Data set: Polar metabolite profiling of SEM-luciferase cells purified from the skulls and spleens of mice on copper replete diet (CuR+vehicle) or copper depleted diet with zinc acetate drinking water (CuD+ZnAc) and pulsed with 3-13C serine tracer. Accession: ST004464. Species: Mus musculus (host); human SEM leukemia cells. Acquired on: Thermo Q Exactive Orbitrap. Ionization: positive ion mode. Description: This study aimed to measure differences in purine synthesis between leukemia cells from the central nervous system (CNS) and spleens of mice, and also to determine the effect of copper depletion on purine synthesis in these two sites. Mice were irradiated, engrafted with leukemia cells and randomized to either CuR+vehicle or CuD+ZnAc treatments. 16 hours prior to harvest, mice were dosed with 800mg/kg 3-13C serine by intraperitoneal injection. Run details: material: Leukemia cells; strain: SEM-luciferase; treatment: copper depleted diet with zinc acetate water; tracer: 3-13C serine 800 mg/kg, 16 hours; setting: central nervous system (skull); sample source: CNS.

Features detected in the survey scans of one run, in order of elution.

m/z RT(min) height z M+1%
166.064 9.06 1.8e5 - -
391.016 9.06 1.6e5 - -
321.066 9.06 1.5e5 - -
142.122 9.06 1.3e5 - -
380.969 9.06 1.2e5 - -
154.086 9.06 1.2e5 - -
152.034 9.06 1.2e5 - -
195.002 9.08 7.2e5 - -
445.357 9.08 5.6e5 - -
73.076 9.08 5.1e5 - -
140.010 9.08 4.5e5 - -
448.022 9.08 3.8e5 - -
390.968 9.08 3.3e5 - -
376.974 9.08 3.2e5 - -
392.965 9.08 2.8e5 - -
378.971 9.08 2.7e5 - -
389.052 9.08 2.4e5 - -
234.072 9.08 2.3e5 - -
379.087 9.08 2.1e5 - -
512.382 9.08 1.8e5 - -
165.113 9.08 1.6e5 - -
125.037 9.08 1.4e5 - -
398.060 9.08 1.4e5 - -
256.169 9.08 1.4e5 - -
329.034 9.08 1.3e5 - -
170.092 9.08 1.1e5 - -
184.084 9.12 2.8e5 - -
336.126 9.12 2.5e5 - -
193.007 9.12 2.3e5 - -
164.055 9.12 2.1e5 - -
237.191 9.12 1.7e5 - -
321.040 9.13 5.6e5 - -
239.047 9.13 2.0e5 - -
272.993 9.13 1.9e5 - -
329.047 9.13 1.9e5 - -
242.207 9.13 1.5e5 - -
124.041 9.13 1.4e5 - -
290.018 9.13 1.2e5 - -
208.168 9.13 1.2e5 - -
301.041 9.15 3.6e5 - -
182.077 9.15 1.8e5 - -
144.157 9.15 1.6e5 - -
143.039 9.15 1.3e5 - -
709.482 9.15 1.2e5 - -
432.255 9.15 1.2e5 - -
460.177 9.17 3.6e5 - -
442.093 9.17 2.0e5 - -
272.009 9.17 1.5e5 - -
224.088 9.17 1.4e5 - -
428.359 9.19 5.2e5 1 25
308.052 9.19 4.2e5 - -
302.232 9.19 3.3e5 - -
176.074 9.19 2.2e5 - -
247.160 9.19 2.1e5 - -
511.064 9.19 1.9e5 - -
112.095 9.19 1.5e5 - -
187.180 9.19 1.3e5 - -
380.080 9.19 1.2e5 - -
388.235 9.19 1.2e5 - -
112.050 9.21 3.6e5 - -
428.114 9.21 2.6e5 - -
184.096 9.21 1.4e5 - -
188.127 9.21 1.3e5 - -
353.308 9.21 1.2e5 - -
339.054 9.23 7.3e5 - -
103.131 9.23 4.6e5 - -
371.978 9.23 3.0e5 - -
433.069 9.23 2.5e5 - -
444.283 9.23 2.0e5 - -
293.074 9.23 1.9e5 - -
297.045 9.23 1.5e5 - -
621.406 9.23 1.4e5 - -
133.079 9.23 1.4e5 - -
120.044 9.23 1.3e5 - -
256.221 9.23 1.1e5 - -
184.064 9.25 6.6e5 - -
335.044 9.25 5.6e5 - -
273.991 9.25 2.8e5 - -
205.080 9.25 2.5e5 - -
293.071 9.25 2.2e5 - -
129.065 9.25 2.1e5 - -
283.165 9.25 1.9e5 - -
314.096 9.25 1.5e5 - -
650.434 9.25 1.4e5 - -
473.235 9.25 1.1e5 - -
158.044 9.27 5.2e5 - -
263.069 9.27 3.6e5 - -
723.479 9.27 2.1e5 - -
273.007 9.27 2.0e5 - -
297.123 9.27 2.0e5 - -
97.028 9.27 1.8e5 - -
184.086 9.27 1.7e5 - -
614.450 9.27 1.6e5 - -
347.009 9.29 4.2e5 - -
350.996 9.29 3.0e5 - -
302.075 9.29 2.6e5 - -
156.987 9.29 2.4e5 - -
375.072 9.29 2.0e5 - -
340.012 9.29 2.0e5 - -
185.091 9.29 1.9e5 - -
245.107 9.31 7.6e5 - -
184.066 9.31 6.3e5 - -
73.076 9.31 5.6e5 - -
112.086 9.31 5.5e5 - -
427.062 9.31 4.9e5 - -
445.072 9.31 4.9e5 - -
320.047 9.31 3.8e5 - -
451.024 9.31 3.7e5 - -
236.993 9.31 3.6e5 - -
386.073 9.31 3.6e5 - -
293.105 9.31 2.5e5 - -
400.284 9.31 2.3e5 - -
323.094 9.31 2.1e5 - -
217.079 9.31 1.9e5 - -
450.981 9.31 1.8e5 - -
305.086 9.31 1.8e5 - -
162.112 9.31 1.7e5 - -
449.979 9.33 3.0e5 - -
190.107 9.33 2.3e5 - -
413.371 9.33 1.8e5 - -
465.963 9.33 1.4e5 - -
356.263 9.33 1.2e5 - -
174.997 9.35 4.2e5 - -
320.095 9.35 2.2e5 - -
315.047 9.35 1.5e5 - -
665.432 9.35 1.3e5 - -
143.044 9.35 1.3e5 - -
184.064 9.36 6.1e5 - -
509.010 9.36 3.8e5 - -
472.101 9.36 2.9e5 - -
182.080 9.36 2.4e5 - -
114.066 9.36 2.4e5 - -
761.556 9.36 2.3e5 - -
266.079 9.36 1.9e5 - -
415.061 9.36 1.6e5 - -
103.058 9.36 1.5e5 - -
236.091 9.36 1.4e5 - -
270.975 9.36 1.4e5 - -
224.073 9.38 7.6e5 - -
722.477 9.38 6.4e5 - -
131.033 9.38 5.3e5 - -
307.054 9.38 4.1e5 - -
131.117 9.38 3.2e5 - -
660.009 9.38 2.8e5 - -
211.062 9.38 2.5e5 - -
245.059 9.38 2.5e5 - -
156.028 9.38 2.4e5 - -
260.045 9.38 2.2e5 - -
271.037 9.38 1.7e5 - -
113.023 9.38 1.7e5 - -
493.001 9.38 1.6e5 - -
845.411 9.38 1.6e5 - -
347.081 9.38 1.3e5 - -
625.081 9.40 6.1e5 - -
384.058 9.40 5.3e5 - -
289.045 9.40 3.8e5 - -
168.065 9.40 3.6e5 - -
129.018 9.40 3.2e5 - -
275.079 9.40 2.9e5 - -
652.018 9.40 2.3e5 - -
255.058 9.40 1.9e5 - -
467.987 9.40 1.8e5 - -
239.027 9.40 1.7e5 - -
577.380 9.40 1.6e5 - -
186.148 9.40 1.4e5 - -
165.018 9.40 1.3e5 - -
174.039 9.42 7.2e5 - -
404.987 9.42 5.9e5 - -
235.052 9.42 5.9e5 - -
295.102 9.42 3.2e5 - -
303.071 9.42 2.8e5 - -
381.024 9.42 2.5e5 - -
385.042 9.42 2.5e5 - -
144.986 9.42 2.3e5 - -
126.054 9.42 2.2e5 - -
403.096 9.42 2.1e5 - -
257.071 9.42 2.0e5 - -
247.087 9.42 1.9e5 - -
269.203 9.42 1.8e5 - -
306.070 9.42 1.7e5 - -
276.062 9.42 1.7e5 - -
160.096 9.42 1.6e5 - -
301.055 9.42 1.5e5 - -
262.096 9.42 1.4e5 - -
328.096 9.42 1.3e5 - -
132.101 9.42 1.3e5 - -
232.038 9.42 1.2e5 - -
424.341 9.42 1.2e5 - -
255.003 9.44 5.8e5 - -
325.063 9.44 4.7e5 - -
422.013 9.44 4.0e5 - -
631.040 9.44 3.3e5 - -
178.070 9.44 3.3e5 - -
146.044 9.44 2.6e5 - -
71.939 9.44 2.2e5 - -
233.072 9.44 2.1e5 - -
274.033 9.44 1.8e5 - -
96.080 9.44 1.5e5 - -
468.361 9.44 1.3e5 - -
282.123 9.44 1.2e5 - -
